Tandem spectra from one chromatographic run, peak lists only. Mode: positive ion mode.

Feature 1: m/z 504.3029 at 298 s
strong (>30%): 103.0757
medium (5-30%): 104.0790 147.0471 147.1014 181.0710 207.0866 251.1126
weak (<5%): 87.0454 89.0602 95.0164 115.0755 155.0698 159.1017 167.0553 191.0731 208.0908 243.1126 263.1122

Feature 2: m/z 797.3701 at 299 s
strong (>30%): 155.0702 259.1075
medium (5-30%): 83.0497 111.0443 149.0709 156.0736 173.0808 193.0971 213.1019 217.1069 231.1125 241.0967 260.1108 303.1334 365.1702 433.2062 475.2059 797.3693

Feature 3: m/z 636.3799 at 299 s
strong (>30%): 103.0757
medium (5-30%): 89.0603 104.0790 147.0471 147.1015 191.0733 207.0866 251.1127
weak (<5%): 87.0445 95.0164 115.0756 117.0912 133.0860 155.0702 159.1015 181.0711 235.0994 263.1122

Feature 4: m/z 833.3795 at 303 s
strong (>30%): 111.0443 155.0701 173.0807 217.1069 833.3766
medium (5-30%): 83.0497 101.0600 129.0547 156.0735 229.1069 389.1809 433.2069
weak (<5%): 123.0806 147.0650 174.0843 175.0746 199.0969 218.1103

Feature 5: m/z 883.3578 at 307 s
strong (>30%): 883.3572
medium (5-30%): 155.0702
weak (<5%): 111.0443 149.0712 173.0808 217.1070 433.2148 473.2097 475.2054 543.2523 561.2497 647.2405 691.3168 709.3150 710.3351 717.2830 735.2913 736.3094

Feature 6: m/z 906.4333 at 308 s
strong (>30%): 149.0709 155.0702 193.0971 217.1069 219.0763 259.1076 365.1703 861.3758
medium (5-30%): 111.0443 156.0758 173.0809 175.0868 261.1331 281.1130 303.1335 433.2069 581.2693 862.3785

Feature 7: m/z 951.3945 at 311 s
strong (>30%): 951.3936
weak (<5%): 111.0452 136.0771 149.0728 155.0702 156.0757 173.0834 217.1100 219.0764 473.2064 759.3530 777.3655 907.4049 908.4022

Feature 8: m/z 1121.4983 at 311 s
strong (>30%): 1121.4977
medium (5-30%): 155.0704
weak (<5%): 83.0502 109.0331 111.0454 149.0732 156.0753 173.0826 196.0480 217.1079 219.0799 259.1110 473.2050 543.2493 601.2564 671.2987 689.3080 781.2584

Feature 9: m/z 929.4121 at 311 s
strong (>30%): 155.0701 217.1069 219.0762
medium (5-30%): 83.0496 111.0443 156.0735 173.0808 220.0795 261.1330 281.1128 389.1800 433.2064 649.3061
weak (<5%): 107.0705 218.1102 263.1025 325.1391 435.1740

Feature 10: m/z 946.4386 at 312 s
strong (>30%): 155.0701 217.1069 219.0762
medium (5-30%): 83.0496 111.0443 156.0735 173.0807 220.0795 261.1330 281.1128 389.1804 433.2064 649.3058 929.4120
weak (<5%): 127.0754 129.0547 325.1392 435.1738

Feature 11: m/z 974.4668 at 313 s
strong (>30%): 155.0701 173.0808 217.1068 219.0762
medium (5-30%): 111.0443 129.0562 156.0736 220.0799 261.1328 281.1130 389.1794 433.2064 435.1837 649.3060 929.4127
weak (<5%): 83.0497 434.2099 930.4131

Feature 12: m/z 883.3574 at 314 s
strong (>30%): 883.3568
medium (5-30%): 155.0701
weak (<5%): 111.0443 149.0709 173.0808 217.1067 219.0762 261.1333 389.1871 405.1697 433.2048 475.2078 561.2535 647.2534 709.3166 717.2859 735.2923 736.2932

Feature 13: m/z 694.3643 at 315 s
strong (>30%): 155.0701 217.1068 649.3057
medium (5-30%): 83.0496 103.0757 111.0442 129.0546 156.0736 173.0807 389.1808 605.2801 650.3106 694.3636
weak (<5%): 89.0603 127.0754 261.1327 433.2069 606.2812

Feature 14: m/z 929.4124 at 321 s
strong (>30%): 155.0701 217.1068 219.0761
medium (5-30%): 83.0496 107.0705 111.0442 156.0735 173.0807 220.0796 261.1328 281.1127 325.1388 389.1800 433.2063 435.1747 649.3064
weak (<5%): 263.1023 434.2096

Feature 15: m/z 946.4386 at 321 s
strong (>30%): 155.0701 217.1068 219.0761
medium (5-30%): 83.0496 111.0442 156.0734 173.0807 220.0794 261.1329 281.1127 325.1388 389.1801 433.2062 434.2094 435.1740 649.3057 929.4108
weak (<5%): 650.3091

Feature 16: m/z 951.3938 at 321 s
strong (>30%): 951.3932
weak (<5%): 155.0702 543.2513 759.3414 777.3536 907.4047 908.4100

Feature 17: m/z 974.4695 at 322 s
strong (>30%): 155.0701 173.0807 217.1068 219.0761
medium (5-30%): 83.0496 111.0442 156.0735 220.0794 261.1328 281.1126 325.1387 389.1799 433.2062 435.1744 649.3055 929.4101
weak (<5%): 107.0705 129.0546

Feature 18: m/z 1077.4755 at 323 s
strong (>30%): 149.0708 155.0701 217.1068 219.0762 259.1074
medium (5-30%): 111.0443 156.0735 173.0808 175.0503 175.0868 193.0970 213.1019 241.0966 261.1331 303.1333 323.1132 365.1702 433.2062

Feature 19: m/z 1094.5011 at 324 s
strong (>30%): 149.0710 155.0702 173.0808 217.1069 219.0763 259.1075
medium (5-30%): 111.0443 156.0736 175.0868 193.0971 213.1022 261.1332 303.1333 323.1137 365.1705 433.2069 1077.4760 1078.4838

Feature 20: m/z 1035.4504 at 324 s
strong (>30%): 155.0702 1035.4508
medium (5-30%): 111.0443 173.0809 217.1103 219.0764
weak (<5%): 83.0504 129.0558 149.0728 156.0754 174.0867 193.0995 220.0823 261.1361 281.1137 383.1054 389.1860 433.2134

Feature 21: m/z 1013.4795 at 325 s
strong (>30%): 155.0701 259.1074
medium (5-30%): 83.0496 111.0442 149.0708 156.0734 173.0807 175.0502 193.0970 213.1021 217.1068 231.1126 241.0967 251.0798 303.1333 361.1165 365.1700 433.2058

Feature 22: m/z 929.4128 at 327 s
strong (>30%): 155.0701 217.1069 219.0762
medium (5-30%): 83.0497 111.0443 156.0735 173.0808 220.0795 261.1330 281.1128 325.1390 389.1800 433.2065 435.1743 649.3061
weak (<5%): 129.0547 218.1102 434.2097

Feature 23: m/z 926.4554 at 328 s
strong (>30%): 155.0701
medium (5-30%): 83.0496 111.0443 156.0735 173.0807 217.1068 261.1329 389.1801 433.2063 865.4053 866.4089 909.4310
weak (<5%): 127.0754 129.0546 174.0840 199.0962 218.1103 910.4339

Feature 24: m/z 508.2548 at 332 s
strong (>30%): 149.0597
medium (5-30%): 105.0338 150.0630
weak (<5%): 270.3153

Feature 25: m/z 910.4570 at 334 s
strong (>30%): 155.0702
medium (5-30%): 83.0497 111.0443 156.0735 173.0807 217.1069 389.1797 433.2063 865.4051
weak (<5%): 127.0755 129.0546 174.0842 199.0965 218.1101 261.1328 821.3809 866.4087 910.4528

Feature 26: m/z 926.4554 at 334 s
strong (>30%): 155.0701
medium (5-30%): 83.0496 111.0443 129.0546 156.0735 173.0807 217.1068 261.1328 389.1801 433.2061 909.4316 910.4347
weak (<5%): 83.0860 101.0601 127.0754 199.0963 401.1801 865.4039

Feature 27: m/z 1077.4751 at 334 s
strong (>30%): 155.0701 219.0761 259.1073
medium (5-30%): 83.0496 111.0442 129.0546 149.0708 156.0734 173.0807 175.0866 193.0969 217.1068 231.1124 241.0967 261.1330 303.1334 365.1701 433.2061

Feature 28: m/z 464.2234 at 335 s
strong (>30%): 149.0597
medium (5-30%): 101.0601 105.0338 150.0630 155.0701 173.0807 217.1069
weak (<5%): 111.0443 129.0911

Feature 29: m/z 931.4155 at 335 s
strong (>30%): 931.4132
medium (5-30%): 155.0702 217.1069
weak (<5%): 89.0607 103.0766 111.0457 156.0755 173.0812 174.0864 218.1130 219.0799 220.0823 270.3198 389.1865 433.2122 434.2144 558.2264 767.1047

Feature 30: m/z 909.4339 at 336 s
strong (>30%): 155.0701
medium (5-30%): 83.0496 111.0442 129.0546 156.0734 173.0807 217.1068 261.1329 389.1805 433.2064
weak (<5%): 101.0600 127.0754 199.0963 218.1102 434.2096 649.3060 865.4050 909.4307

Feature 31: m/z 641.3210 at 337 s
strong (>30%): 123.0805 149.0709 271.1437 327.2062
medium (5-30%): 124.0838 149.0595 272.1469 328.2094
weak (<5%): 150.0742 155.0701

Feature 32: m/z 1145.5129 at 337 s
strong (>30%): 155.0701 217.1068 219.0761
medium (5-30%): 83.0496 111.0442 129.0546 156.0734 173.0807 261.1329 389.1800 433.2062 649.3057
weak (<5%): 127.0754 220.0793 263.1022 281.1126 325.1387 435.1747

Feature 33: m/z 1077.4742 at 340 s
strong (>30%): 155.0701 217.1067 219.0761 259.1073
medium (5-30%): 111.0442 149.0708 156.0735 173.0807 175.0501 175.0866 193.0969 213.1019 231.1124 261.1330 303.1333 323.1132 365.1700 433.2061

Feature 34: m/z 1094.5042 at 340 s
strong (>30%): 149.0709 155.0701 217.1069 219.0762 259.1074
medium (5-30%): 111.0443 156.0735 173.0808 175.0867 193.0970 213.1019 241.0969 261.1328 303.1334 323.1136 365.1704 433.2068 1077.4729

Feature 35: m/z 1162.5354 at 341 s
strong (>30%): 155.0702 217.1069 219.0762
medium (5-30%): 83.0497 111.0443 156.0737 173.0808 251.0803 261.1330 389.1802 433.2067 435.1738 649.3069
weak (<5%): 127.0756 129.0548 281.1125 325.1394 361.1164

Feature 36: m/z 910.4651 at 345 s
strong (>30%): 155.0702 865.4045
medium (5-30%): 83.0504 103.0757 111.0443 129.0565 156.0758 173.0833 217.1068 389.1805 433.2062 866.4067 910.4614
weak (<5%): 113.0611 127.0764 149.0729 821.3951

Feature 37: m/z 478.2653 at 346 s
strong (>30%): 89.0611 103.0757 123.0806 155.0702 219.0763 225.0426 433.2068
medium (5-30%): 95.0173 133.0860 147.0469 147.1037 156.0759 171.0808 173.0813 217.1109 226.0471 341.1558 397.2128

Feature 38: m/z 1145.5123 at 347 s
strong (>30%): 155.0701 217.1068 219.0761
medium (5-30%): 83.0496 111.0442 156.0734 173.0807 261.1329 325.1389 389.1801 433.2064 649.3057
weak (<5%): 127.0754 129.0546 220.0794 263.1023 281.1128 435.1747

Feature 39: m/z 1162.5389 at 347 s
strong (>30%): 155.0701 217.1068 219.0762
medium (5-30%): 83.0496 111.0443 156.0735 173.0807 261.1329 281.1128 325.1389 389.1801 433.2064 435.1750 649.3055
weak (<5%): 129.0547 199.0963 220.0794 263.1022

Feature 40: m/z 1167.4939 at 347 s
strong (>30%): 1167.4934
medium (5-30%): 155.0701
weak (<5%): 111.0453 156.0736 157.0762 173.0833 217.1102 219.0758 473.2060 475.2113 689.3102 975.4598 993.4506 1123.4993 1124.5284

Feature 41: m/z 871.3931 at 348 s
strong (>30%): 871.3923
medium (5-30%): 155.0702
weak (<5%): 83.0496 89.0611 103.0757 111.0443 129.0560 147.1015 149.0709 156.0736 173.0808 193.0971 217.1067 219.0795 259.1074 285.0139 365.1771 433.2059

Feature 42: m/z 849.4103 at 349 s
strong (>30%): 155.0701 173.0807
medium (5-30%): 83.0497 101.0600 111.0443 129.0546 156.0735 217.1068 389.1801 433.2063 849.4109
weak (<5%): 127.0754 174.0840 199.0963 218.1101 227.1276 261.1330 345.1540

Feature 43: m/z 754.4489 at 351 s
strong (>30%): 103.0757 397.2117
medium (5-30%): 89.0602 111.0443 123.0806 133.0858 147.1014 155.0701 173.0807 177.1120 217.1068 219.0762 385.2427 398.2150 433.2060 441.2380
weak (<5%): 104.0789 156.0736

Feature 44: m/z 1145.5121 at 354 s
strong (>30%): 155.0702
medium (5-30%): 83.0497 111.0443 129.0547 156.0736 173.0809 217.1069 218.1103 219.0764 261.1326 433.2070
weak (<5%): 127.0754 174.0842 199.0962 220.0830 281.1133 389.1811 649.3063

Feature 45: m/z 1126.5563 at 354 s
strong (>30%): 155.0702
medium (5-30%): 83.0497 111.0443 156.0736 173.0808 217.1069 389.1803 433.2067
weak (<5%): 101.0601 127.0755 129.0547 174.0841 199.0965 218.1103 261.1331 649.3061 1081.5043 1082.5057

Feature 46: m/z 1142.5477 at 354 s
strong (>30%): 155.0702
medium (5-30%): 83.0497 111.0443 156.0736 173.0808 217.1069
weak (<5%): 113.0600 127.0754 129.0547 199.0965 218.1103 261.1330 389.1801 433.2068 1125.5315

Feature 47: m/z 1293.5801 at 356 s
strong (>30%): 155.0702 259.1075
medium (5-30%): 83.0497 111.0443 129.0547 149.0709 156.0735 173.0809 175.0503 175.0868 193.0971 217.1069 219.0763 231.1127 241.0967 303.1334 365.1703 433.2065

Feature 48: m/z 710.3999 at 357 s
strong (>30%): 103.0757
medium (5-30%): 89.0602 133.0876 147.0471 147.1015 155.0701 169.0347 173.0810 183.0503 195.0502 217.1067 221.0659 225.0427 397.2119
weak (<5%): 87.0445 104.0791 111.0443 223.0634

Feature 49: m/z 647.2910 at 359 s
strong (>30%): 155.0701
medium (5-30%): 83.0497 103.0757 111.0443 129.0547 149.0709 156.0735 173.0808 217.1069
weak (<5%): 89.0602 127.0754 174.0841 218.1102 219.0763 261.1333 389.1800 433.2065 605.2800

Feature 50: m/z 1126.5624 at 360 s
strong (>30%): 155.0702
medium (5-30%): 83.0496 111.0455 156.0758 173.0808 217.1070 433.2072 1081.5073 1082.5063
weak (<5%): 87.0453 127.0770 129.0549 174.0866 199.0995 261.1325 389.1816 649.3164 1126.5684

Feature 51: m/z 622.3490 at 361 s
strong (>30%): 103.0757
medium (5-30%): 89.0602 111.0443 133.0860 147.0470 147.1015 155.0701 169.0346 173.0807 183.0503 195.0503 217.1069 221.0657 225.0426 237.0790
weak (<5%): 95.0162 104.0802 129.0910

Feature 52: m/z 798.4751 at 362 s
strong (>30%): 89.0602 103.0757 133.0859 147.1014 397.2118
medium (5-30%): 123.0805 155.0702 177.1120 219.0762 398.2149 429.2688 441.2380
weak (<5%): 87.0446 104.0790 117.0911 134.0893 341.1493 430.2722

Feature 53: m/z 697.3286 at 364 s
strong (>30%): 697.3299
medium (5-30%): 111.0443 155.0701 173.0807 217.1068 219.0763
weak (<5%): 83.0496 101.0600 103.0758 129.0548 129.0911 156.0735 208.1017 261.1330 345.1520 389.1803 433.2067 519.1943

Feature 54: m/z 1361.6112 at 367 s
strong (>30%): 155.0701 219.0762
medium (5-30%): 83.0496 111.0443 129.0546 156.0735 173.0808 217.1069 261.1330 325.1388 389.1800 433.2064 649.3062
weak (<5%): 127.0754 199.0964 263.1023 281.1129 435.1750

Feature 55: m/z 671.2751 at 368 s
strong (>30%): 671.2722
medium (5-30%): 155.0701 200.2371 319.1724 493.2151
weak (<5%): 83.0496 89.0601 103.0757 111.0442 156.0738 173.0807 201.2404 208.1019 217.1070 219.0760 301.1619 320.1767 494.2182

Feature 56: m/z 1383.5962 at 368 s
strong (>30%): 1383.5927
medium (5-30%): 155.0703 173.0822 217.1087 219.0767
weak (<5%): 87.0789 111.0447 129.0551 156.0748 185.8043 220.0820 325.1370 390.0877 543.2426 676.3159 701.2868 705.0130 817.6177

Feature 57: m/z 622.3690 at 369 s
strong (>30%): 89.0602 103.0757 133.0859 253.1642 397.2118
medium (5-30%): 123.0806 129.0910 147.1014 155.0701 177.1120 217.1070 219.0762 254.1676 398.2148 561.2909
weak (<5%): 104.0789 285.0093 341.1492

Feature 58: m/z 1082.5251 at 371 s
strong (>30%): 155.0702
medium (5-30%): 83.0497 111.0443 129.0547 156.0735 173.0808 217.1069 389.1801 433.2064
weak (<5%): 101.0601 113.0599 127.0754 174.0842 199.0964 218.1104 261.1327 1065.5105 1066.5118

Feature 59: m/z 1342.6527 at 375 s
strong (>30%): 155.0702
medium (5-30%): 83.0497 111.0443 129.0547 156.0736 173.0808 217.1069 433.2069
weak (<5%): 101.0601 113.0600 127.0755 199.0965 218.1105 261.1335 389.1799 649.3058 1297.6064

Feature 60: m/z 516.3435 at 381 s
strong (>30%): 123.0805 193.0606 315.1334
medium (5-30%): 83.0860 124.0838 175.0500 194.0641 297.1227 316.1367 371.1961 372.1992 453.2742 454.2771
weak (<5%): 89.0602 103.0756

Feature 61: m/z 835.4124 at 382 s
strong (>30%): 393.1781 493.2669 494.2701
medium (5-30%): 155.0701 349.1882 394.1812
weak (<5%): 103.0757 350.1915 495.2727

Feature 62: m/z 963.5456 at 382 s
strong (>30%): 393.1779 493.2668 494.2699
medium (5-30%): 349.1881 394.1811
weak (<5%): 155.0701 350.1913 495.2726

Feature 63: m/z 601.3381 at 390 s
strong (>30%): 103.0757 123.0821 123.0931 149.0708 167.0814
medium (5-30%): 89.0601 124.0966 147.1014 271.1437 272.1468 297.1297 327.2064 419.2074 475.2699 476.2732 519.2620
weak (<5%): 83.0861 95.0163

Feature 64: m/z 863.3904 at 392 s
strong (>30%): 155.0702
medium (5-30%): 83.0497 103.0757 111.0443 129.0547 156.0735 173.0808 217.1069 433.2065
weak (<5%): 89.0602 101.0600 127.0755 149.0709 174.0841 199.0963 218.1103 219.0767 389.1801

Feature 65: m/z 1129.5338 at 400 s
strong (>30%): 155.0702 1129.5293
medium (5-30%): 101.0601 111.0443 129.0910 173.0809 217.1069 433.2073
weak (<5%): 83.0504 103.0758 156.0737 218.1133 219.0796 251.0834 609.2886 689.3116 777.3491 951.4106

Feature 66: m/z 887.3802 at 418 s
strong (>30%): 155.0702 887.3872
medium (5-30%): 103.0757 111.0443 173.0809 217.1067 359.0284
weak (<5%): 83.0496 89.0603 91.0581 101.0601 113.0600 129.0547 147.1034 156.0757 261.1330 389.1796 433.2062

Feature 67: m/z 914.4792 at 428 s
strong (>30%): 103.0757 155.0702 297.0458
medium (5-30%): 89.0602 111.0444 133.0859 147.0471 147.1015 173.0807 217.1071 268.9781 283.0300 285.0094 298.0465 299.0430 301.0406 303.0178 341.0716

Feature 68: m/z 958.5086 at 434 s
strong (>30%): 103.0757 297.0457
medium (5-30%): 89.0602 111.0443 133.0859 147.0472 147.1015 155.0701 173.0807 217.1069 283.0302 284.0306 285.0093 286.0097 298.0461 299.0430 301.0403 341.0715

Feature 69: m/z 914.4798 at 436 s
strong (>30%): 103.0757 297.0457
medium (5-30%): 89.0602 111.0443 133.0858 147.1016 155.0702 173.0807 217.1070 283.0300 284.0302 285.0093 298.0464 299.0431 301.0407 303.0186
weak (<5%): 147.0472 268.9786

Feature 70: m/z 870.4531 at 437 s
strong (>30%): 103.0757 155.0702 297.0457
medium (5-30%): 89.0602 111.0443 133.0859 147.1015 173.0807 193.0972 217.1069 268.9779 283.0301 284.0306 285.0092 286.0107 298.0461 299.0431 309.0445

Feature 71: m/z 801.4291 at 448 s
strong (>30%): 801.4271
medium (5-30%): 103.0757 155.0702
weak (<5%): 87.0446 91.0579 95.0163 104.0791 111.0443 123.0818 133.0860 147.0471 147.1015 149.0710 173.0809 217.1068 219.0760 281.2521 359.0266

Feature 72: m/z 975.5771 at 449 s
strong (>30%): 831.4969 975.5765
medium (5-30%): 103.0757 111.0443 155.0701 173.0810 217.1074 683.4355 832.4997 875.4864 876.4862
weak (<5%): 89.0611 147.1035 219.0767 684.4355 745.4006 833.5005 857.4770

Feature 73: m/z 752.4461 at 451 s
strong (>30%): 103.0757 147.1015 239.0947
medium (5-30%): 89.0602 115.0756 133.0859 147.0472 207.0867 221.0840 240.0955 752.4459
weak (<5%): 87.0445 91.0579 104.0790 117.0912 159.1015 191.0732 251.1127

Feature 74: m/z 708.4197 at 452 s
strong (>30%): 103.0757
medium (5-30%): 89.0602 104.0790 133.0859 147.0471 147.1015 239.0948 240.0954 708.4205
weak (<5%): 87.0445 91.0579 95.0163 115.0756 155.0701 191.0731 207.0867 221.0840 251.1125

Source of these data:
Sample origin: Homo sapiens
Acquired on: Q Exactive
Preparation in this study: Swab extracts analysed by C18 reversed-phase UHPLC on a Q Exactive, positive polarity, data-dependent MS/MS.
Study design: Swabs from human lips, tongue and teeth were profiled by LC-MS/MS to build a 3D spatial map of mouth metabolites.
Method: C18 RP-UHPLC, Q Exactive, positive mode
Material: mouth swab
Project: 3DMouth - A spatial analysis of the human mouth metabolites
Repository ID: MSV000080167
